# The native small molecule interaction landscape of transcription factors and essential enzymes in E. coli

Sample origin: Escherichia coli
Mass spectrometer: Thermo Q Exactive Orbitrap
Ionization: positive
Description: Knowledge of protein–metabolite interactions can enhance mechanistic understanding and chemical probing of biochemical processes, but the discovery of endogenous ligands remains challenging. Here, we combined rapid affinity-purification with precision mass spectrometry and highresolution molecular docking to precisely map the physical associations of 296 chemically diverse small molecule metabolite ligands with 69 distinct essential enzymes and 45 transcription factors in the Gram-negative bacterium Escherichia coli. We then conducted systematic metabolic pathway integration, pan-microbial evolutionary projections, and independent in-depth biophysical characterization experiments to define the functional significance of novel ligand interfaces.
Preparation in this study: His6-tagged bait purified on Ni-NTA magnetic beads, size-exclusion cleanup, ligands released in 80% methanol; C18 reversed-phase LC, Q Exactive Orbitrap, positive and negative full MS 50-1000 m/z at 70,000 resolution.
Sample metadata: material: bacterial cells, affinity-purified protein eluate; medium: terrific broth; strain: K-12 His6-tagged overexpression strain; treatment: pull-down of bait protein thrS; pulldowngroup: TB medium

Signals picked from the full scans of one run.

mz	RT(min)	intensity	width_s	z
480.298	5.92	1.2e5	45	-
204.250	5.92	8.0e4	29	-
235.139	5.97	1.4e5	32	-
342.197	5.97	9.1e4	18	-
287.232	6.01	9.0e4	9	-
118.156	6.16	3.3e5	10	-
235.333	6.16	2.0e5	16	-
386.373	6.18	1.4e5	5	-
238.245	6.22	1.1e5	32	-
397.345	6.24	1.6e5	5	-
118.088	6.30	3.3e5	21	-
357.144	6.30	8.0e4	16	-
317.210	6.30	8.0e4	38	-
209.201	6.39	1.2e5	16	-
203.243	6.39	1.2e5	35	-
365.133	6.41	7.7e4	16	-
265.135	6.47	1.3e5	23	-
238.246	6.51	9.6e4	11	-
425.376	6.55	2.4e5	15	1
218.189	6.55	9.1e4	29	-
118.148	6.55	8.8e4	10	-
367.148	6.57	4.3e5	63	-
363.147	6.57	1.9e5	62	-
365.147	6.61	3.1e5	63	-
458.338	6.61	1.4e5	16	-
265.131	6.61	1.3e5	20	-
321.183	6.64	1.9e6	92	-
141.102	6.64	1.6e5	31	-
265.362	6.64	1.4e5	87	-
124.109	6.64	1.2e5	39	-
192.174	6.64	9.5e4	35	-
368.151	6.66	8.0e4	24	-
118.259	6.66	7.7e4	44	-
235.331	6.68	1.7e5	22	-
361.149	6.70	3.0e5	62	-
118.158	6.70	2.0e5	11	-
265.135	6.70	1.3e5	9	-
364.148	6.74	3.1e5	67	-
425.376	6.76	2.5e6	6	1
265.362	6.76	1.5e5	52	-
